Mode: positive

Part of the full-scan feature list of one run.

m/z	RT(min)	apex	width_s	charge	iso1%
537.510	17.44	3.3e1	7	-	-
704.705	17.44	2.8e1	3	-	-
498.503	17.44	2.8e1	2	-	-
601.541	17.44	2.7e1	7	-	-
473.342	17.44	2.4e1	12	-	-
598.622	17.44	2.3e1	5	-	-
731.729	17.44	1.1e1	6	-	-
664.665	17.45	5.1e1	8	1	55
602.556	17.45	4.7e1	3	-	-
661.643	17.45	3.1e1	4	-	-
716.694	17.45	2.3e1	6	-	-
124.085	17.45	1.5e1	6	-	-
313.229	17.46	3.7e1	4	-	-
603.550	17.46	3.6e1	14	-	-
466.430	17.46	2.4e1	7	-	-
543.447	17.46	2.2e1	2	-	-
613.656	17.46	1.3e1	4	-	-
609.478	17.46	1.1e1	6	-	-
607.592	17.47	4.2e1	12	-	-
563.524	17.47	3.4e1	6	-	-
589.530	17.47	3.0e1	3	-	-
265.968	17.47	2.8e1	3	-	-
631.596	17.47	2.5e1	6	-	-
452.409	17.47	1.5e1	5	-	-
565.549	17.48	4.1e1	8	-	-
649.650	17.48	3.4e1	3	-	-
570.473	17.48	3.4e1	11	-	-
129.988	17.48	3.0e1	19	-	-
518.456	17.48	2.7e1	4	-	-
677.688	17.48	2.3e1	6	-	-
575.410	17.48	1.7e1	4	-	-
607.599	17.49	4.7e1	4	-	-
623.616	17.49	4.6e1	9	-	-
595.594	17.49	3.6e1	8	-	-
586.522	17.49	3.2e1	8	-	-
521.476	17.49	2.9e1	8	-	-
509.481	17.49	2.7e1	4	-	-
480.453	17.49	2.0e1	7	-	-
483.453	17.49	1.3e1	4	-	-
548.507	17.50	4.7e1	7	-	-
637.640	17.50	3.2e1	8	-	-
533.480	17.50	3.1e1	3	-	-
508.480	17.50	3.0e1	6	-	-
750.519	17.50	2.9e1	9	-	-
653.663	17.50	2.4e1	6	-	-
689.669	17.50	2.1e1	3	-	-
522.488	17.50	4.6e1	5	1	49
642.593	17.50	3.9e1	7	-	-
539.532	17.50	2.9e1	5	-	-
525.515	17.50	2.5e1	4	-	-
584.499	17.50	1.8e1	3	-	-
563.534	17.51	3.5e1	6	-	-
570.588	17.51	2.4e1	3	-	-
679.695	17.51	2.3e1	5	-	-
484.382	17.51	2.3e1	3	-	-
730.712	17.51	1.9e1	3	-	-
111.017	17.51	1.5e1	12	-	-
540.432	17.51	1.3e1	5	-	-
602.561	17.52	5.2e1	4	-	-
595.580	17.52	4.6e1	7	-	-
581.568	17.52	3.7e1	8	-	-
659.636	17.52	2.8e1	5	-	-
612.550	17.52	2.2e1	4	-	-
609.610	17.53	4.4e1	8	-	-
581.582	17.53	3.9e1	8	-	-
569.570	17.53	3.4e1	9	-	-
656.613	17.53	3.4e1	4	-	-
587.520	17.53	2.7e1	7	-	-
519.462	17.53	2.5e1	4	-	-
584.619	17.53	2.0e1	6	-	-
511.502	17.53	1.9e1	9	-	-
135.002	17.53	1.0e1	3	-	-
443.323	17.54	4.9e1	8	-	-
560.507	17.54	4.1e1	3	-	-
720.731	17.54	1.5e1	5	-	-
112.087	17.54	1.1e1	4	-	-
536.510	17.55	5.5e1	7	-	-
644.597	17.55	5.2e1	5	-	-
520.479	17.55	3.6e1	18	-	-
496.475	17.55	3.5e1	12	-	-
549.498	17.55	3.2e1	5	-	-
493.440	17.55	2.8e1	4	-	-
273.167	17.55	2.5e1	4	-	-
571.477	17.55	2.4e1	4	-	-
698.670	17.55	2.1e1	4	-	-
459.323	17.55	1.5e1	6	-	-
638.640	17.55	5.4e1	8	-	-
102.127	17.55	4.0e1	13	-	-
512.512	17.55	4.0e1	5	-	-
696.637	17.55	2.8e1	6	-	-
487.366	17.55	2.5e1	4	-	-
261.130	17.55	2.0e1	11	-	-
505.443	17.55	1.8e1	6	-	-
359.239	17.55	1.7e1	5	-	-
468.457	17.55	1.5e1	8	-	-
633.617	17.56	3.9e1	4	-	-
341.267	17.56	2.5e1	5	-	-
441.305	17.56	1.9e1	4	-	-
170.091	17.56	1.6e1	9	-	-
425.362	17.56	1.6e1	3	-	-
250.177	17.56	1.0e1	5	-	-
666.671	17.57	4.3e1	6	-	-
663.466	17.57	3.4e1	11	-	-
686.433	17.57	2.3e1	4	-	-
694.675	17.57	2.0e1	5	-	-
674.656	17.58	4.4e1	7	-	-
401.283	17.58	4.2e1	15	-	-
313.233	17.58	3.3e1	8	-	-
532.483	17.58	2.7e1	4	-	-
406.332	17.58	2.4e1	12	-	-
673.640	17.58	2.2e1	3	-	-
719.725	17.58	1.7e1	4	-	-
517.348	17.58	1.2e1	6	-	-
265.963	17.59	4.4e1	2	-	-
579.553	17.59	4.3e1	5	-	-
714.667	17.59	2.6e1	8	-	-
575.397	17.59	1.5e1	3	-	-
695.532	17.59	1.0e1	4	-	-
549.515	17.60	2.4e1	3	-	-
492.457	17.60	2.1e1	5	-	-
414.273	17.60	1.4e1	4	-	-
129.987	17.61	4.1e1	11	-	-
145.985	17.61	3.3e1	8	-	-
625.642	17.61	3.0e1	5	-	-
371.271	17.61	2.2e1	9	-	-
609.603	17.61	4.7e1	9	-	-
217.103	17.61	3.1e1	11	-	-
530.479	17.61	1.4e1	5	-	-
688.673	17.62	4.6e1	4	-	-
522.491	17.62	3.9e1	6	-	-
612.561	17.62	3.6e1	4	-	-
752.521	17.62	1.1e1	4	-	-
548.517	17.63	5.0e1	5	-	-
430.914	17.63	4.7e1	9	-	-
684.650	17.63	2.5e1	5	-	-
304.974	17.63	2.3e1	4	-	-
517.427	17.63	1.6e1	6	-	-
190.988	17.63	1.6e1	4	-	-
742.705	17.63	1.5e1	5	-	-
664.661	17.64	5.1e1	5	-	-
600.555	17.64	3.5e1	6	-	-
593.582	17.64	3.5e1	4	-	-
649.630	17.64	3.5e1	5	-	-
670.616	17.64	2.8e1	7	-	-
529.421	17.64	2.3e1	5	-	-
703.685	17.64	1.9e1	7	-	-
747.569	17.64	1.7e1	5	-	-
530.842	17.64	1.6e1	5	-	-
658.612	17.65	4.7e1	24	-	-
536.522	17.65	4.7e1	5	-	-
534.496	17.65	4.3e1	15	-	-
645.611	17.65	2.5e1	7	-	-
507.456	17.65	2.1e1	3	-	-
537.918	17.65	1.8e1	7	-	-
764.527	17.65	1.8e1	5	-	-
394.343	17.65	1.7e1	5	-	-
453.412	17.65	1.3e1	5	-	-
476.431	17.65	1.1e1	5	-	-
666.684	17.66	3.7e1	9	-	-
532.468	17.66	3.1e1	5	-	-
413.264	17.66	2.9e1	11	-	-
521.474	17.66	2.7e1	7	-	-
445.315	17.66	2.7e1	7	-	-
612.638	17.66	2.5e1	4	-	-
621.609	17.66	5.1e1	17	-	-
652.661	17.66	4.3e1	5	1	45
533.355	17.66	2.0e1	9	-	-
135.003	17.66	1.9e1	5	-	-
560.505	17.67	3.4e1	4	-	-
535.484	17.67	3.3e1	12	-	-
677.665	17.67	2.3e1	6	-	-
542.434	17.67	1.3e1	6	-	-
512.509	17.68	4.2e1	6	-	-
510.496	17.68	4.2e1	9	-	-
678.685	17.68	4.0e1	10	-	-
581.566	17.68	3.7e1	4	-	-
406.324	17.68	2.6e1	6	-	-
341.259	17.68	2.2e1	3	-	-
655.558	17.68	1.7e1	5	-	-
526.529	17.69	4.8e1	9	-	-
637.642	17.69	4.1e1	9	-	-
551.529	17.69	4.1e1	8	-	-
559.496	17.69	2.9e1	4	-	-
487.364	17.69	2.5e1	5	-	-
693.700	17.69	2.3e1	3	-	-
490.411	17.69	2.0e1	5	-	-
685.624	17.69	1.9e1	3	-	-
588.545	17.70	5.0e1	5	-	-
614.554	17.70	4.1e1	5	-	-
589.545	17.70	4.0e1	10	-	-
628.569	17.70	3.2e1	6	-	-
569.576	17.70	2.9e1	4	-	-
587.522	17.70	2.9e1	7	-	-
750.514	17.70	2.3e1	7	-	-
495.456	17.70	2.0e1	9	-	-
602.549	17.71	5.3e1	5	-	-
674.648	17.71	4.5e1	9	-	-
635.618	17.71	4.2e1	5	-	-
647.619	17.71	3.6e1	7	-	-
563.527	17.71	2.9e1	6	-	-
